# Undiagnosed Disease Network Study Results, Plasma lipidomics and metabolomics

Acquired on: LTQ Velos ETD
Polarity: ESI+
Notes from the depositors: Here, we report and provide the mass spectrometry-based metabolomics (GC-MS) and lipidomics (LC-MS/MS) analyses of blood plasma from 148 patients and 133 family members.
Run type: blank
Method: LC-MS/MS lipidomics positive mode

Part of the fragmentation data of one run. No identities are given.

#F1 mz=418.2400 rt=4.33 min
97.1031 61
99.1100 201
113.0807 100
123.1492 68
137.1440 42
153.1627 34
157.0664 114
169.1314 49
171.1422 42
225.1671 34
288.2301 40
341.3328 150
343.3362 38
355.2338 60
358.3581 77
367.3832 61
373.3003 102
382.1490 43
383.2465 298
399.4921 55
400.4060 226
401.2583 999

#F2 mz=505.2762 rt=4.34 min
109.1060 93
111.1111 139
113.1086 133
115.1039 100
123.1146 175
139.0720 106
141.1174 118
153.1181 92
157.1078 257
169.0868 118
333.2370 103
376.2282 311
431.1647 210
443.2091 121
446.2843 105
448.2896 101
455.2887 114
461.3014 92
471.2086 597
487.4398 287
488.3576 792
489.2133 999

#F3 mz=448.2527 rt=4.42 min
99.0526 188
101.1337 82
109.0445 146
111.0343 120
113.1058 137
115.0506 200
123.0577 196
141.0633 109
157.0318 151
169.0474 257
187.0161 117
204.1107 110
301.1902 89
318.2028 456
371.2087 183
381.3059 93
385.1981 109
403.2768 81
413.2610 282
429.3528 86
430.3360 390
431.2531 999

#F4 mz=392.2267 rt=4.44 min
97.0675 183
109.0467 148
111.1121 122
113.0756 297
115.0734 169
123.0856 132
127.0903 89
131.1107 81
148.9969 98
157.0388 308
169.0945 133
171.0361 93
262.1615 95
304.2906 77
329.2419 225
332.2635 148
341.1865 94
346.3099 124
357.0298 524
373.3039 251
374.2693 724
375.1748 999

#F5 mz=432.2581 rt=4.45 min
97.0951 32
99.0790 58
101.0506 23
111.1512 39
113.0603 69
123.1151 36
125.0572 27
127.0332 36
139.0251 23
153.0689 23
157.1409 39
169.0962 29
171.1560 30
227.1901 24
302.2534 59
355.1505 57
369.2668 38
381.2179 48
387.3466 27
397.2183 124
414.5029 103
415.2795 999

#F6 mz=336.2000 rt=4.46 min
97.1049 143
99.0984 76
111.1183 105
115.1576 131
123.0523 109
141.1586 57
157.1826 84
164.0746 110
178.2086 67
204.1997 85
206.2001 72
222.1175 82
248.2701 105
274.1810 57
276.2606 121
278.2838 80
285.2360 61
290.2383 72
300.1988 77
301.1956 169
318.2774 999
319.2545 430

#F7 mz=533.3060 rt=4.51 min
255.1848 109
303.2076 77
327.2122 75
343.1537 88
347.2940 72
403.2809 330
417.3435 70
435.1288 80
445.4673 91
456.2756 71
457.3453 145
459.1176 70
473.3479 331
475.3629 151
482.3614 77
487.3868 110
489.3798 90
497.5089 152
498.2564 220
515.2794 999
516.2323 454
524.8394 673

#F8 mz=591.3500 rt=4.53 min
343.0311 76
347.2988 75
387.2294 96
403.2794 75
405.2722 93
416.9943 90
419.2215 66
459.2012 104
461.3022 321
475.3200 73
489.4348 69
493.1929 130
503.3254 66
515.4040 78
517.4265 97
531.1584 286
533.2150 234
547.2181 79
555.4493 68
556.3394 89
573.2395 999
574.3339 439

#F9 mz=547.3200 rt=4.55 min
341.2432 108
357.2268 84
417.2031 484
431.3127 105
433.3219 103
447.3142 96
449.0457 152
459.2985 260
470.3202 146
473.3459 120
485.4333 120
487.3308 332
489.2457 254
501.5702 91
502.9125 97
511.3979 211
512.2777 303
528.7779 493
529.4659 999
530.3581 692
538.2082 96
538.9520 84

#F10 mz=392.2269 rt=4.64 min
97.1092 180
99.0956 282
101.0732 126
109.1313 91
113.0132 264
115.1460 153
123.0768 132
127.0936 90
141.1335 75
143.0609 73
149.1478 95
157.0908 252
171.1557 81
262.1746 97
329.2697 154
332.2600 191
341.2013 126
346.3206 72
357.0894 368
373.3581 118
374.2833 759
375.1936 999

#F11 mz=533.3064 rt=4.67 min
123.1161 66
343.2797 68
345.2153 79
347.3173 70
359.3619 77
385.2897 62
403.2072 247
433.2081 66
435.1902 104
445.3079 82
459.3605 114
471.3100 74
473.1864 310
475.2379 220
487.4716 67
489.2552 90
497.5705 80
498.3249 274
501.3820 61
515.2820 999
516.3369 549
524.7908 348

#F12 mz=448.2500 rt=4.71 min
97.0494 123
99.0512 177
109.0620 142
111.0509 98
113.0447 151
115.1101 206
123.0363 149
141.0743 142
157.1470 173
169.0792 226
187.1979 73
204.2217 88
318.1764 363
371.2841 93
385.2549 71
388.3256 83
403.3109 108
412.4566 76
413.2151 296
429.3824 112
430.2947 330
431.2042 999

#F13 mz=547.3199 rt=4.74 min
123.0218 81
347.2009 81
359.1977 62
403.1976 72
417.3043 405
447.3665 109
449.1377 90
459.4113 220
469.3890 63
470.4114 63
485.4414 68
487.3210 299
489.2391 179
501.4045 66
502.9757 146
511.2834 152
512.2554 313
528.6674 396
529.4266 938
530.4245 556
538.6202 88
547.3189 999

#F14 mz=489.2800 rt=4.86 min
255.1105 63
345.2580 58
357.1505 62
359.2996 154
375.2122 57
385.2807 64
391.1021 84
401.2570 207
411.2165 66
412.3117 68
415.2250 59
425.3119 65
426.3737 54
429.2396 232
431.3547 221
443.5080 76
445.3831 71
453.3265 159
454.2525 169
471.3412 999
472.2254 621
480.7917 592

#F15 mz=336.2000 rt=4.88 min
101.1290 119
111.1204 76
113.0846 105
115.0593 93
121.0742 57
123.1196 90
137.1727 65
157.0457 69
189.1307 81
196.2202 56
201.1501 46
222.2179 139
251.2215 59
258.2007 58
274.2957 58
277.2809 64
278.2823 116
285.1143 64
292.1949 46
308.3086 46
318.2109 999
319.2088 551

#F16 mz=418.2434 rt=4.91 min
97.0649 649
99.0435 966
109.1011 843
113.0594 799
123.0403 603
123.0802 999
153.0920 559
171.1070 603
172.1783 529
224.8452 492
230.9055 462
334.3907 548
359.4366 465
363.9612 543
385.8133 473
394.0770 487
401.2262 782
401.3089 798

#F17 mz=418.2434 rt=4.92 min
99.1260 54
127.1458 47
137.1786 41
149.1898 39
249.1957 44
263.3155 46
275.1024 78
289.2372 56
305.2390 46
331.2381 45
342.1737 40
359.1239 279
361.1501 103
363.2888 73
373.4084 101
375.2503 60
377.3332 77
383.3423 109
384.2546 133
391.4477 46
401.3094 999
402.2309 432

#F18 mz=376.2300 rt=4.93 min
97.0896 130
99.0685 396
109.0816 56
111.1236 71
113.0590 116
115.0645 89
123.1326 80
125.1089 42
141.1849 72
157.0507 473
169.0680 90
171.1974 55
215.1747 50
229.2080 48
299.1760 81
313.3329 45
316.2464 51
331.2232 57
341.1727 441
357.3618 81
358.2851 307
359.1721 999

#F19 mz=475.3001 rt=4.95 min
111.0732 40
113.0365 114
115.0776 41
123.0734 89
137.1240 44
141.1530 39
153.1556 46
157.0627 80
169.2057 49
181.1190 59
215.0290 52
232.2574 38
329.2322 39
346.3141 152
399.2971 83
413.2606 53
416.2343 48
425.3559 39
441.3086 223
457.3972 98
458.3319 168
459.2784 999

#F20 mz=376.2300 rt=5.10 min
99.0454 378
101.0719 56
109.1286 55
111.1458 60
113.0563 93
115.0991 68
123.1310 101
125.1599 49
126.9940 40
141.1660 86
157.0335 556
169.0567 75
185.1874 42
229.1841 41
241.1430 41
299.2079 84
313.0847 51
316.2371 57
331.2977 45
341.2256 433
358.3935 262
359.1954 999

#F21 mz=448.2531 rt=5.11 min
97.0708 168
99.0791 193
101.1291 72
109.0725 189
111.0770 95
113.1404 151
123.0420 174
125.1169 97
137.1492 75
141.0934 147
157.1055 164
169.1180 315
204.1892 125
318.2898 433
371.3172 120
381.3158 107
385.3195 85
403.2211 200
413.2516 398
429.3212 143
430.4187 385
431.2470 999

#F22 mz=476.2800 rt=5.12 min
99.1148 58
109.1303 34
111.0418 59
113.0652 93
123.0717 97
139.0312 39
141.0674 35
157.1589 73
169.1625 51
181.1623 45
215.1246 43
329.1991 54
346.2764 114
399.2668 91
416.2426 65
420.2898 66
425.3971 40
429.3954 37
441.2374 229
457.3759 79
458.3988 211
459.2926 999

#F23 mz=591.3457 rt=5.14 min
254.9608 69
387.1948 86
403.3257 101
405.3152 82
418.3349 73
433.3513 103
461.3945 309
477.3652 102
489.5846 70
491.2737 68
493.3578 123
503.3198 133
515.4048 116
529.4753 94
531.4059 219
533.2308 220
545.4789 63
547.2671 89
555.4428 105
556.4606 94
573.3206 999
574.4874 395

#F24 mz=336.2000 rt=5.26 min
101.0755 104
111.1169 42
113.1328 79
123.0896 112
151.1217 42
159.1690 48
164.1788 63
179.1355 57
192.2063 48
204.1612 89
206.2178 67
222.1954 113
248.1882 58
276.2186 122
277.2330 48
278.1328 134
290.3282 46
300.2740 110
301.2524 58
317.2758 71
318.2180 999
319.1836 406

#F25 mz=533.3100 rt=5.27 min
211.1925 71
271.1349 71
343.2582 76
345.1132 105
361.2431 79
375.3049 68
403.3215 271
419.4502 98
431.3057 68
433.3947 102
445.3495 196
457.3452 104
471.4509 101
473.1667 335
475.3666 202
487.4550 106
489.5101 100
497.5599 103
498.3803 222
515.2268 999
516.2499 565
524.8877 471

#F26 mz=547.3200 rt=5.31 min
255.1574 58
291.2414 59
329.3128 64
347.1133 82
417.3139 304
433.4590 63
447.1451 72
449.2408 61
459.4669 109
470.4476 61
471.4492 82
473.4656 61
485.5094 80
487.3645 162
489.3958 154
502.8206 78
503.5385 98
511.5331 152
512.3217 163
528.8035 317
529.4696 999
530.3610 649

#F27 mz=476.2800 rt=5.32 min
99.1162 48
111.0746 38
113.0432 77
123.0770 108
153.1299 36
157.0602 77
169.0455 42
181.1198 56
215.2367 55
303.2217 38
329.2503 40
346.2324 132
399.2288 86
416.2257 60
419.2407 38
420.3030 99
425.2460 47
440.4866 33
441.2538 163
457.3262 111
458.2964 191
459.2722 999

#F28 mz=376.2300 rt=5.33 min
99.1126 403
101.0481 48
109.0289 82
111.0959 82
113.0229 128
114.9980 118
123.0528 85
125.0566 74
139.1268 52
140.9847 89
155.0631 45
157.0296 653
169.0721 74
183.0968 52
246.1830 58
299.1935 102
313.0564 50
331.1857 84
341.1788 522
357.4373 111
358.4268 420
359.1938 999

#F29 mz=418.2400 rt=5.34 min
97.0886 77
99.1242 108
109.0463 35
113.1548 70
123.1329 70
125.0462 40
139.0350 45
141.1028 37
157.0662 121
169.1241 56
171.0973 36
213.1902 39
288.2081 40
341.3071 126
343.1794 36
355.1976 50
358.3316 54
367.2334 51
373.2760 70
383.0909 268
400.4540 258
401.2433 999

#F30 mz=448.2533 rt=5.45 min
97.0645 129
99.0988 163
109.0552 161
111.0237 110
113.0807 133
115.0427 173
123.0265 139
141.0887 138
157.1316 134
165.1690 71
169.0621 340
204.1351 114
318.2959 306
371.1592 110
381.2476 71
385.1494 115
397.2465 80
403.2221 172
413.1072 321
429.3511 147
430.3315 352
431.1896 999

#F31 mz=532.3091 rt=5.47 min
285.1531 76
327.3489 68
343.3003 84
387.2128 74
389.3146 69
403.2666 331
431.3385 68
433.3538 82
445.4250 168
459.3867 90
471.5037 72
473.2119 284
475.4319 208
487.4648 73
489.4545 94
497.4200 181
498.4247 210
514.4403 167
515.3934 999
516.3413 511
524.8444 444
525.4786 80

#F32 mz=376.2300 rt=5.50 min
95.0891 53
97.0728 133
99.0381 475
101.1413 62
109.1472 63
111.0861 92
113.1215 102
115.1550 98
123.1402 118
141.1768 75
153.0489 49
157.0365 605
169.0840 80
299.1529 96
313.1572 60
316.0569 57
331.2413 60
340.3248 58
341.2680 430
357.4257 79
358.4246 380
359.1795 999

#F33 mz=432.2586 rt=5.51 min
97.0700 35
99.0822 51
101.1090 31
109.0789 25
111.0549 35
113.0433 66
123.1341 48
125.0380 25
127.0436 36
153.1925 24
157.1149 50
167.1267 25
171.1229 46
302.2952 58
355.1956 65
357.2210 26
369.3255 44
381.1838 57
397.3181 119
413.3080 36
414.4079 137
415.2625 999

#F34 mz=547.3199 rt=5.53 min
346.2291 41
357.2356 66
361.0240 65
377.2502 45
417.3147 178
433.1947 50
447.3146 60
449.0835 59
459.2867 122
470.3817 49
471.3008 45
473.3011 47
487.2504 188
489.3934 126
501.3488 97
503.4488 98
511.4323 77
512.3411 212
528.5849 181
529.3943 999
530.3365 504
538.0795 43

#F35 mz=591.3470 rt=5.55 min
347.2587 74
349.1078 60
403.3365 62
405.2264 61
417.3356 62
419.3557 55
461.3663 250
471.3866 57
477.3599 82
491.4318 54
493.1471 56
503.5475 77
517.4349 53
531.1569 270
533.4152 176
545.4682 62
547.3129 87
555.5771 89
556.3779 93
572.7188 179
573.4901 999
574.5175 519

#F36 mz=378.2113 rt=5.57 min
85.0947 115
97.1143 592
99.1311 746
101.0991 348
109.1039 126
111.1095 308
113.1244 790
115.0956 592
117.0985 121
123.1304 519
139.0716 137
141.0507 462
155.1459 137
157.0936 525
159.1460 187
248.1449 504
315.0792 111
318.1412 191
343.2699 289
359.1131 169
360.2109 999
361.1617 825

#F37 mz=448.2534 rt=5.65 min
97.0074 171
99.1272 198
109.0356 120
111.0668 112
113.1539 127
115.0631 187
123.0300 201
141.1711 164
157.0959 122
169.1396 340
187.1493 106
204.0697 129
318.2589 422
371.2761 130
381.3103 88
385.2650 103
403.2547 153
412.4028 105
413.2668 295
429.4470 126
430.3321 376
431.2085 999

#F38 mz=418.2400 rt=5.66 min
99.0998 134
111.1341 41
113.0501 86
115.1375 56
123.1037 75
141.0608 57
153.1652 43
155.1265 50
157.0164 155
169.1291 38
213.1144 38
288.2081 40
341.1621 152
343.1953 38
355.2461 65
358.1321 90
373.1182 67
382.2999 50
383.1588 307
399.3295 64
400.4307 262
401.2260 999

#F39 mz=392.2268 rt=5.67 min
97.0582 173
99.1388 264
113.1240 272
115.1033 133
123.1652 132
131.0781 78
149.0992 164
157.1277 305
167.2037 109
171.0652 90
262.2191 107
280.2547 109
315.1601 82
329.1253 112
332.2610 173
334.3297 97
341.1742 87
356.3866 98
357.2670 297
373.3344 247
374.3242 800
375.2169 999

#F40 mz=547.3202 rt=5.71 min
211.0508 54
361.2180 45
374.2086 52
389.3485 48
391.1714 47
405.3094 45
417.3340 236
427.2489 62
459.3206 112
470.3660 45
483.6982 46
487.3567 197
489.2569 140
501.3726 75
503.3819 85
511.4482 83
512.3598 156
528.6874 240
529.4460 999
530.4360 543
538.2555 138
538.8755 65

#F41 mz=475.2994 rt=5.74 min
99.1245 45
113.0639 78
115.1005 31
123.0871 95
137.0746 31
139.0912 36
153.0908 38
157.0154 76
215.1755 46
346.2617 124
364.1793 37
399.2792 82
401.2829 41
416.3015 47
419.3037 75
420.3404 239
425.3239 59
440.4272 36
441.3492 175
457.3666 109
458.3887 205
459.2984 999

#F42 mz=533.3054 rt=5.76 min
329.1962 59
359.2636 73
387.3182 61
403.3262 223
419.3188 119
421.2142 61
433.3417 59
445.3059 163
457.3217 79
459.2538 65
471.4057 77
473.3553 355
475.3089 138
487.5204 110
489.4150 142
497.3890 125
498.3828 144
514.4824 114
515.3995 999
516.2998 381
522.1368 93
524.8917 377

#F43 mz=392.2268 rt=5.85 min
97.0514 234
99.1003 345
101.0926 152
109.0451 115
111.1113 138
113.0371 312
115.0229 191
123.0538 198
125.1105 147
149.0130 129
157.0623 306
169.0960 95
219.1616 102
262.1127 150
280.2608 88
329.1833 125
332.0520 149
356.3071 147
357.1961 322
373.4029 510
374.3324 999
375.1949 968

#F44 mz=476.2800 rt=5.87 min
99.0765 40
111.1512 39
113.0262 81
123.0721 75
139.1066 36
157.0734 61
169.1038 38
181.1934 37
215.1442 46
329.2410 40
346.2313 117
399.3275 71
413.1611 36
416.3227 40
417.2515 35
419.3077 104
420.2362 284
425.2809 50
441.1718 170
457.4194 127
458.3574 203
459.2612 999

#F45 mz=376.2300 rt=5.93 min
97.0713 129
99.0616 354
101.0351 59
109.0741 58
111.1286 56
113.0990 89
115.1238 76
123.1625 63
141.1760 71
157.0542 490
169.1805 75
215.0819 47
229.1844 44
299.2353 77
313.2282 43
316.2263 62
317.0941 44
331.3343 52
341.1233 388
357.4276 94
358.2522 241
359.1671 999

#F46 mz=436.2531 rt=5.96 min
99.0917 234
101.0892 128
111.0944 91
113.0155 118
123.0397 173
141.1422 94
157.0739 290
263.2102 81
306.1954 163
321.2989 82
373.4091 239
375.2779 78
376.2780 188
377.2873 107
378.3154 92
380.2043 88
391.3004 123
401.2524 250
417.3166 512
418.3281 999
419.3192 544
436.2546 572

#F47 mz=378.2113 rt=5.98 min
95.0910 115
97.0848 466
99.0823 734
109.1495 153
111.1232 275
113.1082 435
115.0343 335
123.1359 243
131.1198 125
137.1174 127
139.1239 157
141.0296 317
151.1157 105
155.1670 146
157.1199 382
231.2052 111
248.0482 421
311.1650 121
318.1238 165
359.4092 370
360.1968 999
361.1564 778

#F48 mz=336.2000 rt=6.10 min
101.0970 79
111.1406 40
137.1263 70
138.1249 46
139.1432 42
152.1030 41
164.1888 60
179.1776 51
195.1774 56
222.2214 98
248.2499 81
272.3192 40
276.2943 158
278.1475 96
290.2960 50
293.2429 48
294.2211 67
300.3372 143
301.2445 98
308.2360 69
318.2814 999
319.2047 312

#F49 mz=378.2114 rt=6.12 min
85.1023 154
95.0981 220
97.1350 590
99.1319 713
100.9851 286
111.0258 221
113.0157 556
115.1154 544
123.1377 504
139.0355 122
141.0654 401
155.1397 181
157.1177 372
171.2185 126
248.2287 633
289.1834 158
290.2869 129
318.0247 272
332.2650 146
343.2271 246
360.3096 999
361.2599 745

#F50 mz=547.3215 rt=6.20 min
123.1509 45
269.2807 38
341.2215 44
373.3458 46
417.3116 213
433.3011 83
443.1947 39
447.2145 79
449.1215 42
459.3500 81
485.4030 41
487.1752 179
489.2863 139
501.4225 79
503.2963 113
511.3468 104
512.3694 123
528.4385 184
529.3799 999
530.3356 663
538.0792 41
538.8598 41

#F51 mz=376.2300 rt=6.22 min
97.0795 139
99.0285 441
101.1292 47
109.1435 56
111.0488 57
113.1419 136
115.0600 81
123.1489 97
125.1174 70
137.1223 48
141.1649 50
157.0495 575
169.1763 93
246.1456 44
299.2440 80
301.2066 57
313.1208 52
316.0272 65
341.1518 401
357.3098 106
358.2658 310
359.1978 999

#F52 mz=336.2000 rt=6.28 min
95.0879 65
109.1478 61
115.0751 55
123.1373 95
138.1763 45
157.2047 60
164.1879 41
178.1256 60
195.1487 46
206.1931 67
220.1407 42
222.1246 88
248.2877 77
274.2133 54
276.2461 101
278.1705 67
290.2891 85
294.2412 47
300.2382 91
301.2257 114
318.2471 999
319.2460 285

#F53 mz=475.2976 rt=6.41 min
99.0388 46
111.1378 37
113.0536 90
115.0697 34
123.1334 91
157.2019 53
215.1176 40
303.0848 40
329.2662 35
346.3598 119
363.2744 40
364.2018 52
399.0961 76
401.2364 52
416.3166 47
419.3497 189
420.2906 563
440.4216 55
441.2887 192
457.4876 170
458.5182 290
459.3126 999

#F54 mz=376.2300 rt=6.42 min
97.0717 116
99.0341 353
101.1228 51
111.0924 77
113.1279 100
115.0481 99
123.0570 93
125.1012 48
141.0664 72
151.0829 50
157.0426 535
169.1884 75
171.2143 49
299.1283 90
313.1706 51
316.1170 71
325.2638 52
340.3173 54
341.1990 415
357.3615 107
358.3951 309
359.2343 999

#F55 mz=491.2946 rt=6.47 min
111.0444 125
113.0791 103
123.0742 139
125.1427 70
157.0063 149
215.2300 67
248.1975 78
361.2180 74
362.2589 362
425.3497 91
429.3315 87
430.3574 67
432.3551 224
433.2787 69
434.3206 74
456.5276 99
457.3543 188
473.3708 487
474.4171 999
475.3584 681
477.2817 86
483.9007 94

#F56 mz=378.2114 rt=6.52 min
97.0932 650
99.1320 732
101.0989 488
111.0701 420
113.0809 531
121.1561 142
125.1100 185
139.1429 175
141.0857 419
155.1729 231
157.1440 375
231.1388 166
248.2120 674
290.3012 174
295.2134 131
315.2466 155
332.0232 157
342.3861 194
343.2575 231
359.3368 380
360.2589 942
361.2259 999

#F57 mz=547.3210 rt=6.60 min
123.0829 39
309.2438 30
359.2315 41
374.2322 42
375.2833 35
403.2216 32
417.2403 126
447.2658 48
459.3488 78
471.2986 36
473.2942 38
485.2972 74
487.2981 189
489.4217 71
501.4610 60
503.3940 66
511.4729 113
512.3734 70
528.6668 170
529.4133 999
530.3454 575
538.9823 38

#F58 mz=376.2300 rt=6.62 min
95.0881 35
99.0810 369
101.0607 36
109.1294 78
111.0895 81
113.0341 88
115.0696 79
123.0951 100
125.1044 60
137.1418 33
141.1035 56
153.1140 33
157.0792 552
169.1770 83
299.3434 60
313.3231 47
316.2202 85
317.2301 41
341.1795 363
357.3122 81
358.3811 367
359.2356 999

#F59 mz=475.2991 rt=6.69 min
99.0648 45
111.0777 40
113.1099 65
123.0658 85
141.1138 38
157.1123 66
169.0289 39
181.1951 41
303.1246 42
329.1482 45
346.2106 95
399.1318 75
401.2845 44
416.2750 66
419.2258 48
420.2690 103
429.4324 40
440.2768 45
441.2848 146
457.4094 200
458.5433 356
459.2924 999

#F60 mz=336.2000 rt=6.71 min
95.1113 67
97.0623 72
99.0081 64
101.1330 81
115.0813 102
123.0527 154
131.0774 65
137.1549 76
141.1454 68
164.1968 81
196.2361 70
206.1923 95
221.7645 99
248.1539 89
262.2574 56
276.1228 161
278.2206 87
294.0863 66
300.3040 147
301.3340 141
318.1718 999
319.1799 323

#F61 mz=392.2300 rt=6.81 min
99.0782 208
101.1218 90
111.1056 97
113.0574 264
115.1078 153
123.1200 117
149.0355 147
157.0733 276
169.1181 91
171.1900 84
262.1661 93
279.2201 88
280.2678 141
329.2319 142
334.1677 92
341.3149 94
345.4240 118
356.3275 117
357.2012 324
373.3479 534
374.3105 995
375.2076 999

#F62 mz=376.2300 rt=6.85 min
97.0352 150
99.0600 373
101.1263 51
109.1451 64
111.1077 69
113.0555 101
114.9817 81
123.0610 98
125.0687 44
127.0027 63
141.1108 60
157.0660 497
169.1524 116
171.1637 54
299.1502 83
301.0257 45
313.2258 51
316.2249 77
341.1733 391
357.3095 95
358.2934 366
359.1838 999

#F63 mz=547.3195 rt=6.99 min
335.2760 33
359.2794 33
361.2673 34
405.3803 32
417.2846 156
433.2960 43
447.3547 58
449.3391 29
459.3311 85
470.4176 27
473.2937 31
485.5521 65
487.2825 137
489.3887 89
501.5356 56
503.4179 57
511.3470 94
512.3776 59
528.6362 179
529.4579 999
530.4202 599
538.2764 41
